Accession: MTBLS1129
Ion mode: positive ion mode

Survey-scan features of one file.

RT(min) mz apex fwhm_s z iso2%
0.88 266.033 2.3e4 4 - -
0.88 317.996 6.3e3 4 - -
0.88 218.151 6.5e3 30 - -
0.92 344.057 1.0e4 5 - -
0.92 322.075 8.9e3 5 - -
0.92 272.956 5.8e3 3 - -
0.92 189.007 2.3e4 3 - -
0.92 360.024 8.0e3 6 - -
0.92 173.028 6.4e3 4 - -
0.92 180.515 6.2e3 5 - -
0.92 189.521 6.0e3 6 - -
0.93 132.102 1.5e4 3 1 -
0.93 279.092 6.9e3 16 - -
0.93 86.097 1.3e4 3 - -
0.93 205.063 7.9e3 4 - -
0.95 248.149 1.4e4 7 - -
0.98 176.038 3.4e4 3 - -
0.98 255.945 6.3e3 8 - -
1.00 216.053 4.8e4 4 - -
1.00 432.238 8.4e3 2 - -
1.01 216.056 5.1e4 4 - -
1.01 86.097 3.4e4 2 1 -
1.01 347.149 1.1e4 3 1 -
1.01 301.144 1.1e4 2 - -
1.01 319.153 9.8e3 2 - -
1.01 399.111 6.8e3 3 - -
1.01 470.186 6.2e3 2 1 -
1.01 200.077 5.9e3 4 - -
1.01 300.006 6.8e3 4 - -
1.01 275.090 6.7e3 4 - -
1.02 316.055 3.6e4 1 - -
1.02 241.981 3.3e4 2 - -
1.02 88.952 2.2e4 1 - -
1.02 77.037 1.2e4 2 - -
1.02 88.021 1.1e4 1 - -
1.02 280.095 7.8e3 2 - -
1.02 91.053 7.7e3 1 - -
1.02 368.846 5.6e3 1 - -
1.04 170.066 6.3e3 7 2 -
1.05 385.127 1.3e4 6 - -
1.05 255.945 6.9e3 3 - -
1.08 110.008 2.9e4 77 - -
1.08 158.961 7.4e3 29 - -
1.11 189.007 5.5e3 3 - -
1.19 257.975 6.0e3 5 - -
1.20 231.907 6.5e3 18 - -
1.21 154.990 5.9e3 155 - -
1.23 279.092 5.9e3 13 - -
1.26 136.062 4.0e4 4 1 -
1.27 290.086 2.4e4 5 1 -
1.27 255.942 8.5e3 8 - -
1.29 348.069 1.1e4 6 1 -
1.30 257.979 5.8e3 3 - -
1.31 218.148 1.2e4 3 - -
1.31 257.975 6.3e3 3 - -
1.34 220.023 5.7e3 27 - -
1.35 255.945 8.6e3 5 - -
1.35 185.115 5.7e3 14 - -
1.38 236.070 3.0e4 26 - -
1.38 257.975 6.6e3 3 - -
1.38 231.904 5.6e3 3 - -
1.39 257.979 6.9e3 9 1 -
1.45 236.073 1.4e4 3 - -
1.45 322.054 7.0e3 8 - -
1.47 308.046 1.0e4 10 - -
1.47 388.043 6.6e3 5 - -
1.48 284.099 2.7e4 6 1 -
1.48 135.030 8.5e3 6 - -
1.48 154.022 7.8e3 6 2 -
1.48 205.022 6.0e3 6 - -
1.48 229.152 5.9e3 3 - -
1.48 306.081 2.7e4 7 - -
1.48 574.160 2.4e4 5 1 4
1.48 371.051 1.7e4 7 1 -
1.48 412.077 9.0e3 6 1 -
1.48 370.029 8.4e3 6 - -
1.49 220.999 3.9e4 6 - -
1.49 559.392 2.6e4 4 1 -
1.49 159.027 1.9e4 8 - -
1.49 269.086 1.0e4 5 - -
1.49 638.109 7.8e3 4 1 8
1.49 429.066 7.7e3 7 1 -
1.49 255.945 6.4e3 2 - -
1.49 337.062 5.8e3 6 - -
1.49 119.035 1.5e4 6 - -
1.49 193.003 1.0e4 6 - -
1.49 309.042 7.2e3 9 - -
1.49 237.989 7.0e3 7 - -
1.49 482.996 6.6e3 5 1 -
1.49 621.121 6.6e3 5 1 11
1.50 222.040 5.5e3 5 2 -
1.52 316.055 3.8e4 1 - -
1.52 241.980 3.6e4 2 - -
1.52 88.953 2.9e4 1 - -
1.52 141.001 2.2e4 2 - -
1.52 77.038 1.8e4 2 - -
1.52 285.102 1.5e4 1 - -
1.52 198.940 1.3e4 2 - -
1.52 188.918 1.1e4 1 - -
1.52 163.027 1.1e4 1 - -
1.52 350.834 9.7e3 2 - -
1.52 231.908 9.5e3 7 - -
1.52 100.112 9.4e3 2 - -
1.52 318.874 9.1e3 3 - -
1.52 280.095 6.8e3 2 - -
1.52 288.061 5.6e3 2 - -
1.57 185.115 5.6e3 5 - -
1.60 255.942 7.6e3 4 - -
1.61 158.027 2.8e4 219 - -
1.65 257.975 6.6e3 11 - -
1.66 158.961 7.0e3 148 - -
1.68 290.945 9.1e3 52 - -
1.70 203.034 9.8e3 51 - -
1.70 160.986 1.5e4 25 - -
1.71 220.023 7.3e3 22 - -
1.72 159.968 1.0e4 76 - -
1.73 79.018 7.5e3 52 - -
1.73 257.979 7.1e3 3 - -
1.73 187.055 6.3e3 51 - -
1.74 128.019 2.3e4 77 - -
1.74 273.955 1.4e4 53 - -
1.75 118.122 9.8e3 50 - -
1.75 232.930 5.7e3 3 - -
1.77 112.050 6.4e3 3 - -
1.77 334.026 6.3e3 3 - -
1.78 134.117 1.3e4 8 1 -
1.78 275.073 8.0e3 4 - -
1.78 293.072 7.0e3 3 1 -
1.78 123.054 1.7e4 3 - -
1.78 275.077 7.7e3 3 - -
1.79 257.975 7.2e3 4 - -
1.85 167.012 9.1e3 22 - -
1.85 255.942 8.4e3 2 - -
1.86 351.164 9.8e3 2 2 -
1.87 346.033 3.4e4 1 2 -
1.87 355.039 2.7e4 2 - -
1.87 542.067 2.4e4 2 1 -
1.87 327.060 2.3e4 2 2 -
1.87 630.081 2.2e4 2 1 -
1.87 320.657 1.7e4 2 2 -
1.87 653.107 1.6e4 2 - -
1.87 136.061 1.6e4 2 - -
1.87 334.518 1.1e4 3 - -
1.87 278.071 9.2e3 1 - -
1.87 668.031 8.4e3 2 - -
1.87 338.048 8.1e3 2 2 -
1.87 358.209 6.3e3 3 3 -
1.87 397.016 5.9e3 2 2 -
1.88 112.050 2.5e4 3 - -
1.88 263.354 6.1e3 2 - -
1.88 152.056 4.4e4 2 - -
1.88 354.030 2.7e4 2 2 -
1.88 669.104 2.3e4 2 1 5
1.88 550.116 1.1e4 2 1 -
1.88 556.003 8.8e3 2 - -
1.88 153.040 8.3e3 2 - -
1.88 518.054 7.9e3 2 1 -
1.88 335.057 7.9e3 2 2 -
1.89 479.581 1.4e4 2 2 -
1.89 498.554 7.9e3 2 2 -
1.89 738.374 1.2e4 2 1 -
1.89 358.699 6.1e3 3 - -
1.90 263.068 1.8e4 4 1 -
1.90 716.390 1.2e4 2 1 -
1.90 486.285 6.7e3 2 2 -
1.90 654.094 1.2e4 2 1 -
1.91 95.049 5.4e4 2 1 -
1.91 250.038 5.1e4 2 - -
1.91 118.064 4.6e4 2 - -
1.91 120.336 4.3e4 2 - -
1.91 149.059 3.2e4 3 1 -
1.91 369.110 2.7e4 2 1 -
1.91 102.046 2.2e4 2 - -
1.91 91.054 2.0e4 2 1 -
1.91 119.072 1.6e4 2 - -
1.91 131.049 1.5e4 2 - -
1.91 267.029 1.4e4 2 - -
1.91 93.069 1.2e4 2 1 -
1.91 77.038 1.1e4 3 - -
1.91 333.991 1.0e4 3 - -
1.91 204.033 1.0e4 2 - -
1.91 302.001 9.5e3 3 - -
1.91 120.870 8.1e3 2 - -
1.91 572.137 7.5e3 2 - -
1.91 453.065 6.0e3 2 1 -
1.91 245.058 6.0e3 3 - -
1.91 117.056 5.7e3 2 - -
1.92 251.045 5.6e3 3 - -
1.92 279.092 7.7e3 41 - -
1.92 589.142 7.3e3 2 - -
1.93 306.049 7.8e3 1 - -
1.93 329.206 1.1e4 1 2 -
1.93 438.601 7.0e3 2 3 -
1.93 329.457 6.7e3 2 - -
1.93 440.090 6.2e3 2 2 -
1.94 367.147 2.4e4 2 1 -
1.94 336.070 2.4e4 2 1 8
1.94 617.205 1.4e4 1 - -
1.94 472.280 7.8e3 2 - -
1.94 483.273 7.5e3 3 2 -
1.94 244.165 6.9e3 2 - -
1.94 309.507 6.3e3 2 - -
1.96 240.102 1.6e4 2 - -
1.96 255.945 9.0e3 3 - -
1.96 262.083 6.0e3 2 - -
1.97 250.093 4.1e4 2 - -
1.97 136.062 1.3e4 2 - -
1.97 263.596 1.2e4 3 2 -
1.97 346.964 1.1e4 2 2 -
1.97 488.235 4.4e4 2 1 -
1.97 574.128 1.6e4 2 1 -
1.97 347.217 8.6e3 2 - -
1.97 306.543 8.3e3 2 2 -
1.97 295.163 5.7e3 1 - -
1.98 255.942 9.5e3 5 - -
1.98 305.086 8.6e3 2 - -
1.98 552.737 6.8e3 2 2 -
1.98 408.221 1.3e4 2 2 -
1.98 534.216 6.1e3 2 2 -
1.98 328.699 5.6e3 2 - -
1.99 265.080 9.6e3 2 - -
1.99 509.221 9.4e3 2 2 -
1.99 487.240 7.2e3 2 2 -
1.99 523.223 5.6e3 2 2 -
2.00 359.540 7.4e3 2 3 -
2.00 416.548 6.3e3 3 3 -
2.01 364.871 1.3e4 2 3 -
2.01 472.759 7.1e3 1 - -
2.01 300.144 5.6e3 2 - -
2.02 241.980 4.0e4 2 - -
2.02 316.055 3.2e4 1 - -
2.02 88.951 2.3e4 2 - -
2.02 198.940 1.8e4 1 - -
2.02 188.920 1.5e4 1 - -
2.02 88.022 1.4e4 1 - -
2.02 318.882 1.3e4 2 - -
2.02 273.955 1.2e4 23 - -
2.02 231.907 1.0e4 9 - -
2.02 100.112 9.5e3 2 - -
2.02 151.035 9.3e3 83 - -
2.02 280.098 9.3e3 1 - -
2.02 77.038 9.2e3 1 - -
2.02 381.702 1.9e4 2 2 -
2.02 185.022 7.7e3 68 - -
2.02 257.979 6.1e3 6 - -
2.03 285.155 1.2e4 2 3 -
2.03 403.714 7.4e3 2 - -
2.04 430.230 5.4e4 2 1 3
2.04 334.648 2.9e4 2 2 -
2.04 630.343 2.7e4 2 1 -
2.04 446.198 1.8e4 2 2 -
2.04 517.260 1.7e4 2 - -
2.04 297.801 1.5e4 2 - -
2.04 201.123 1.1e4 3 1 -
2.04 352.197 9.9e3 2 - -
2.04 316.678 9.3e3 3 - -
2.04 438.213 8.2e3 1 - -
2.04 427.437 7.6e3 1 - -
2.04 223.436 7.3e3 2 - -
2.04 329.674 6.6e3 2 - -
2.04 283.127 6.3e3 2 - -
2.04 407.686 1.2e4 2 - -
2.05 236.070 7.8e3 3 - -
2.05 472.240 1.3e4 2 - -
2.05 279.092 6.6e3 3 - -
2.07 446.907 1.4e4 2 3 -
2.07 502.250 1.3e4 2 1 -
2.07 377.666 1.0e4 2 2 -
2.07 335.432 9.3e3 2 2 -
2.07 330.930 8.0e3 2 - -
2.07 335.681 6.7e3 2 - -
2.07 352.654 5.9e3 2 - -
2.07 331.178 5.8e3 1 1 -
2.07 290.945 6.5e3 119 - -
2.09 405.158 2.7e4 2 - -
2.09 361.168 1.2e4 2 - -
2.09 340.072 8.3e3 2 - -
2.09 417.714 5.7e3 2 - -
2.09 443.114 5.6e3 2 - -
2.09 439.180 6.2e3 3 - -
2.11 448.239 5.9e3 3 - -
2.11 220.117 1.6e4 2 - -
2.11 195.123 1.4e4 2 - -
2.11 279.079 1.2e4 1 - -
2.11 233.077 1.0e4 2 - -
2.13 257.975 6.0e3 14 - -
2.13 252.071 1.1e4 2 - -
2.14 271.633 6.6e3 2 - -
2.14 300.688 6.0e3 2 2 -
2.15 407.215 3.7e4 2 2 -
2.15 360.498 3.5e4 2 3 -
2.15 344.685 2.2e4 2 2 -
2.15 247.128 2.1e4 2 1 -
2.15 461.251 1.6e4 2 1 -
2.15 540.245 1.5e4 2 2 -
2.15 406.201 1.3e4 2 - -
2.15 450.262 1.0e4 2 2 -
2.15 307.504 1.0e4 2 3 -
2.15 390.212 9.8e3 2 - -
2.15 201.123 9.6e3 2 - -
2.15 532.259 6.9e3 2 2 -
2.15 373.147 6.7e3 2 - -
2.15 250.103 6.4e3 2 - -
2.15 361.174 6.2e3 3 - -
2.15 488.281 6.1e3 3 - -
2.15 229.118 5.8e3 2 - -
2.15 363.658 5.8e3 2 - -
2.16 533.257 6.3e3 2 - -
2.16 501.143 6.0e3 2 2 -
2.17 263.154 6.8e3 3 - -
2.17 506.461 1.4e4 2 - -
2.17 506.262 9.4e3 2 - -
2.17 279.089 8.9e3 3 1 -
2.17 632.824 7.8e3 2 2 -
2.17 218.151 6.6e3 22 - -
2.17 431.534 6.4e3 2 3 -
2.17 232.154 6.3e3 1 - -
2.17 422.220 6.2e3 2 - -
2.17 632.573 5.6e3 2 2 -
2.18 390.204 1.3e4 2 3 -
2.18 506.663 8.2e3 3 - -
2.18 297.092 6.8e3 3 - -
2.18 118.122 6.8e3 22 - -
2.18 255.942 1.1e4 6 - -
2.18 430.698 9.3e3 2 2 -
2.19 375.540 6.5e3 2 - -
2.20 207.110 8.2e3 2 - -
2.20 384.557 7.8e3 2 3 -
2.20 284.168 7.6e3 2 - -
2.20 502.251 6.9e3 2 - -
2.20 201.044 1.6e4 2 - -
2.20 98.536 7.4e3 2 - -
2.20 516.765 6.6e3 1 - -
2.21 543.278 1.6e4 2 1 -
2.21 200.604 6.9e3 3 - -
2.21 253.128 6.8e3 2 - -
2.21 291.115 6.6e3 2 2 -
2.22 402.187 2.2e4 2 2 -
2.22 120.080 1.3e4 2 - -
2.22 403.564 9.8e3 2 3 -
2.22 203.066 8.7e3 1 - -
2.22 233.159 7.8e3 3 - -
2.22 236.070 5.7e3 7 - -
2.22 429.249 5.6e3 2 - -
2.22 446.258 5.4e4 2 1 3
2.22 316.143 4.1e4 2 2 -
2.22 417.244 3.8e4 2 1 -
2.22 261.782 1.2e4 2 - -
2.22 637.293 9.5e3 2 - -
2.22 615.311 9.4e3 1 1 -
2.22 349.206 8.3e3 3 1 -
2.22 233.155 7.1e3 3 - -
2.23 373.196 3.7e4 2 2 -
2.23 472.761 1.3e4 2 2 -
2.23 392.169 1.2e4 2 2 -
2.23 185.164 6.2e3 2 - -
2.23 334.648 5.7e3 2 - -
2.23 729.412 5.1e4 2 1 8
2.23 630.345 3.4e4 2 1 5
2.23 256.459 3.1e4 2 3 -
2.23 356.205 2.2e4 2 2 -
2.23 430.229 1.0e4 2 - -
2.23 366.712 9.5e3 2 - -
2.23 376.197 9.3e3 2 2 -
2.23 365.557 7.5e3 2 - -
2.23 395.173 7.1e3 2 2 -
2.23 403.159 6.8e3 3 - -
2.23 388.152 6.1e3 2 2 -
2.23 365.906 6.1e3 1 - -
2.24 302.195 4.0e4 2 1 -
2.24 391.191 1.5e4 1 - -
2.24 530.740 1.5e4 2 2 -
2.24 600.803 6.0e3 2 - -
2.24 485.354 5.7e3 2 - -
2.25 621.756 9.5e3 2 2 -
2.25 426.712 6.8e3 2 2 -
2.26 532.288 1.0e4 2 - -
2.26 391.228 2.4e4 2 3 -
2.26 390.212 1.0e4 2 - -
2.26 139.018 9.3e3 118 - -
2.26 466.219 8.8e3 2 2 -
2.26 461.249 6.1e3 2 - -
2.27 229.152 1.1e4 3 - -
2.27 330.826 2.5e4 2 3 -
2.27 312.172 1.9e4 2 3 -
2.27 502.251 1.5e4 2 1 -
2.27 251.629 1.5e4 2 - -
2.27 373.724 1.4e4 2 2 -
2.27 462.224 1.4e4 2 - -
2.27 451.265 1.4e4 2 1 -
2.27 303.501 1.0e4 2 3 -
2.27 405.198 7.1e3 3 - -
2.27 364.715 6.9e3 3 - -
2.27 212.140 5.7e3 2 - -
2.28 495.733 2.1e4 2 2 -
2.28 487.748 8.7e3 2 2 -
2.28 291.102 2.7e4 2 - -
2.28 313.085 5.5e3 2 - -
2.29 359.658 2.0e4 3 2 -
2.29 366.191 1.3e4 2 3 -
